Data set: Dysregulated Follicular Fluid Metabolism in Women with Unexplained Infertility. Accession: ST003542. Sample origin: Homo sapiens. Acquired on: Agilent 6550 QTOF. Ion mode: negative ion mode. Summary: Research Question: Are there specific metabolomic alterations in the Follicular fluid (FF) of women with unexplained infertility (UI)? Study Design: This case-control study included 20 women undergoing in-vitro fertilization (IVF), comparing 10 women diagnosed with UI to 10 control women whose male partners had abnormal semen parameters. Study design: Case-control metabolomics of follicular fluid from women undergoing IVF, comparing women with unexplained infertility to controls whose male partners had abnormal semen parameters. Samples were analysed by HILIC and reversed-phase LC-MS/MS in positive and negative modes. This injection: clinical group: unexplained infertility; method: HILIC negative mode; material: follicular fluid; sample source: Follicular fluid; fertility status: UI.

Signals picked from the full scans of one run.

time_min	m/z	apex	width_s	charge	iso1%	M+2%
0.82	137.0323	4.0e3	29	-	-	-
0.98	671.2623	2.2e5	11	-	-	-
0.98	922.6902	3.1e3	11	-	-	-
1.06	374.2411	1.9e5	13	-	-	-
1.06	746.5138	3.3e4	19	-	-	-
1.06	748.5250	2.9e4	13	-	-	-
1.06	749.5290	2.2e4	19	-	-	-
1.06	723.5169	1.3e4	19	-	-	-
1.06	772.5228	6.6e3	41	1	70	-
1.06	223.0249	4.6e3	15	-	-	-
1.06	946.8234	4.3e3	19	-	-	-
1.12	643.2380	1.1e6	13	1	34	37
1.12	948.8321	2.8e3	24	-	-	-
1.23	792.5270	4.8e5	11	1	44	-
1.23	794.5361	3.3e5	11	1	38	24
1.23	822.5609	1.3e5	11	1	36	16
1.23	279.2293	3.8e4	11	1	18	-
1.23	281.2448	3.7e4	11	1	19	-
1.23	768.5373	3.1e4	11	1	41	-
1.23	743.5354	2.4e4	11	-	-	-
1.23	327.2287	2.3e4	11	-	-	-
1.23	744.5460	2.3e4	11	1	38	-
1.23	303.2290	2.1e4	11	-	-	-
1.23	806.5706	1.9e4	11	-	-	-
1.23	778.5476	1.9e4	11	1	38	29
1.23	329.2442	1.5e4	11	-	-	-
1.23	441.3902	1.3e4	11	-	-	-
1.23	776.5340	1.3e4	11	1	38	-
1.23	611.5185	8.5e3	16	-	-	-
1.23	283.2597	7.6e3	20	-	-	-
1.23	439.3739	6.6e3	16	-	-	-
1.23	718.5294	3.1e3	16	-	-	-
1.23	754.5418	1.8e3	20	-	-	-
1.30	473.2775	3.0e4	16	1	27	-
1.30	878.5076	1.1e4	25	-	-	-
1.30	255.2293	1.0e4	20	-	-	-
1.30	179.0544	1.0e4	13	-	-	-
1.30	876.4898	8.5e3	34	1	47	-
1.30	376.2148	7.8e3	21	-	-	-
1.30	734.5271	7.6e3	25	-	-	-
1.30	880.5149	6.5e3	31	1	50	32
1.30	647.4938	5.0e3	16	-	-	-
1.30	609.5023	3.4e3	16	-	-	-
1.30	866.4579	3.2e3	34	-	-	-
1.30	892.4632	2.3e3	24	-	-	-
1.38	487.3000	1.3e4	41	-	-	-
1.38	906.5253	2.8e3	78	2	55	-
1.38	860.6300	2.1e3	17	-	-	-
1.38	849.0275	2.0e3	35	-	-	-
1.46	265.1446	4.6e4	21	-	-	-
1.46	293.1745	2.0e4	21	-	-	-
1.46	465.2994	1.1e4	25	-	-	-
1.46	309.1694	8.5e3	27	-	-	-
1.46	397.2700	6.4e3	13	-	-	-
1.46	353.1968	5.0e3	25	-	-	-
1.46	862.6436	2.9e3	21	1	58	-
1.46	796.6297	2.8e3	32	-	-	-
1.53	557.4527	1.0e5	12	1	34	-
1.53	847.6362	7.6e4	41	1	45	43
1.53	845.6230	4.5e4	31	1	56	-
1.53	821.6174	3.6e4	43	1	40	31
1.53	559.4664	3.4e4	22	1	32	-
1.53	819.6070	3.0e4	31	-	-	-
1.53	793.5871	1.6e4	32	-	-	-
1.53	750.5357	1.6e4	27	1	51	30
1.53	669.4517	1.5e4	16	-	-	-
1.53	763.5416	1.4e4	32	-	-	-
1.53	748.5228	1.3e4	27	-	-	-
1.53	767.5433	1.2e4	57	-	-	-
1.53	722.5065	1.1e4	32	-	-	-
1.53	551.4616	9.4e3	52	-	-	-
1.53	762.5019	8.9e3	27	-	-	-
1.53	833.6209	8.6e3	43	1	64	-
1.53	764.5334	7.6e3	27	-	-	-
1.53	561.4811	7.0e3	22	-	-	-
1.53	857.6653	6.9e3	52	1	51	-
1.53	791.5616	6.9e3	32	-	-	-
1.53	843.6063	6.6e3	27	-	-	-
1.53	797.6446	6.0e3	47	1	47	-
1.53	421.1500	5.6e3	16	-	-	-
1.53	774.5368	5.5e3	27	1	53	-
1.53	905.5846	5.0e3	47	1	54	69
1.53	855.6503	5.0e3	47	1	62	-
1.53	829.6350	3.8e3	37	-	-	-
1.53	769.6129	3.4e3	37	-	-	-
1.53	715.5667	3.3e3	47	1	57	-
1.53	771.6287	3.2e3	47	1	50	-
1.53	775.5858	3.1e3	52	-	-	-
1.53	903.5772	2.8e3	31	1	77	-
1.53	773.5732	2.5e3	78	-	-	-
1.53	877.5635	2.2e3	54	-	-	-
1.53	394.2761	1.9e3	101	-	-	-
1.53	743.5970	1.9e3	32	-	-	-
1.53	881.5810	1.8e3	62	-	-	-
1.59	737.5306	1.5e5	43	1	40	37
1.59	325.1805	4.0e4	32	1	18	6
1.59	339.1960	3.4e4	22	1	21	-
1.59	687.5378	2.7e4	47	1	43	14
1.59	735.5153	2.5e4	43	1	44	-
1.59	575.4618	2.5e4	43	1	34	-
1.59	765.5576	2.4e4	37	-	-	-
1.59	573.4471	2.0e4	47	1	32	-
1.59	747.5568	1.9e4	52	1	46	-
1.59	549.4465	1.4e4	22	1	35	-
1.59	577.4769	1.4e4	47	1	34	-
1.59	835.6329	8.6e3	52	1	47	40
1.59	501.3893	8.5e3	32	1	43	-
1.59	709.4982	7.9e3	52	1	42	40
1.59	503.4047	7.1e3	28	1	41	-
1.59	797.4878	7.0e3	43	-	-	-
1.59	529.4204	6.6e3	22	1	43	-
1.59	724.5185	5.0e3	47	1	65	-
1.59	685.5215	4.9e3	47	1	42	-
1.59	531.4356	4.8e3	22	-	-	-
1.59	449.3571	3.7e3	121	1	35	-
1.59	831.6478	3.5e3	66	-	-	-
1.59	726.5336	3.0e3	75	1	40	-
1.59	713.5492	2.4e3	28	-	-	-
1.59	811.4616	2.0e3	32	-	-	-
1.59	999.0296	1.9e3	77	-	-	-
1.59	808.6049	1.8e3	66	-	-	-
1.59	813.4612	1.8e3	34	-	-	-
1.59	799.4871	1.8e3	32	-	-	-
1.66	595.4880	4.8e4	38	1	34	7
1.66	593.4720	2.5e4	102	1	41	-
1.66	347.2550	1.2e4	23	-	-	-
1.66	473.3581	6.1e3	47	1	33	-
1.66	557.3291	6.0e3	14	-	-	-
1.66	988.9229	3.7e3	27	-	-	-
1.66	475.3720	2.4e3	116	-	-	-
1.66	383.1384	2.2e3	18	-	-	-
1.66	929.0287	2.0e3	68	-	-	-
1.66	903.0259	2.0e3	186	-	-	-
1.66	875.0227	1.9e3	226	-	-	-
1.66	821.0202	1.8e3	32	-	-	-
1.66	801.0193	1.8e3	104	-	-	-
1.66	897.0249	1.8e3	110	-	-	-
1.66	817.0216	1.8e3	43	-	-	-
1.66	793.0175	1.8e3	30	-	-	-
1.75	311.1647	2.6e4	38	-	-	-
1.75	521.4148	8.1e3	43	1	37	-
1.75	323.2546	4.3e3	20	-	-	-
1.75	489.2957	4.0e3	47	-	-	-
1.75	888.9296	3.7e3	16	-	-	-
1.75	488.3027	3.1e3	44	-	-	-
1.75	425.3580	2.6e3	43	-	-	-
1.75	417.2070	2.4e3	20	-	-	-
1.75	571.4319	1.9e3	107	-	-	-
1.82	395.1851	3.7e3	26	-	-	-
1.82	589.4402	1.9e3	135	-	-	-
1.92	367.1540	1.2e4	25	-	-	-
1.92	297.1493	9.7e3	35	1	19	-
1.92	579.4912	3.5e3	47	-	-	-
1.92	547.4294	2.7e3	135	-	-	-
1.99	369.1690	1.0e4	25	1	20	-
1.99	431.3116	4.1e3	20	-	-	-
1.99	545.4146	3.8e3	44	1	35	-
1.99	714.4993	2.4e3	71	1	56	-
1.99	421.3260	2.0e3	107	-	-	-
1.99	719.5260	1.9e3	71	-	-	-
2.09	838.9318	1.3e4	30	1	17	-
2.09	600.3829	5.4e3	30	1	40	42
2.09	447.3412	5.1e3	157	1	36	-
2.09	730.9478	3.7e3	30	-	-	-
2.17	844.5552	1.0e5	25	1	43	-
2.17	840.5243	4.3e4	25	1	42	-
2.17	842.5339	3.6e4	25	1	42	-
2.17	868.5541	2.1e4	30	1	50	75
2.17	872.5761	7.8e3	29	-	-	-
2.17	800.5291	6.1e3	34	1	53	-
2.17	874.4814	5.7e3	39	1	53	-
2.17	902.5092	5.3e3	34	1	52	94
2.17	213.0195	4.8e3	30	-	-	-
2.17	880.5868	2.9e3	66	-	-	-
2.17	898.4822	2.8e3	40	1	47	93
2.17	810.5548	2.2e3	23	-	-	-
2.17	209.1511	1.9e3	44	-	-	-
2.17	882.6025	1.8e3	25	-	-	-
2.25	816.5251	1.2e5	29	1	43	-
2.25	818.5361	1.2e5	29	1	42	-
2.25	846.5651	6.9e4	29	1	43	28
2.25	828.5649	2.9e4	29	1	41	-
2.25	826.5524	2.7e4	29	1	51	-
2.25	854.5819	2.0e4	25	1	48	-
2.25	856.5956	1.3e4	29	-	-	-
2.25	850.5554	1.0e4	29	-	-	-
2.25	812.5683	2.4e3	29	-	-	-
2.32	792.5258	2.2e5	28	1	43	-
2.32	820.5540	1.6e5	28	1	43	41
2.32	794.5345	1.5e5	32	1	37	25
2.32	802.5517	5.8e4	28	1	43	-
2.32	830.5814	3.5e4	28	1	43	26
2.32	804.5637	2.5e4	28	1	36	-
2.32	833.6055	4.0e3	28	-	-	-
2.32	825.5659	3.2e3	32	-	-	-
2.32	716.5138	1.9e3	66	-	-	-
2.32	807.5746	1.8e3	23	-	-	-
2.41	779.5488	2.4e3	23	-	-	-
2.41	868.4617	2.3e3	19	-	-	-
2.41	172.9889	1.9e3	44	-	-	-
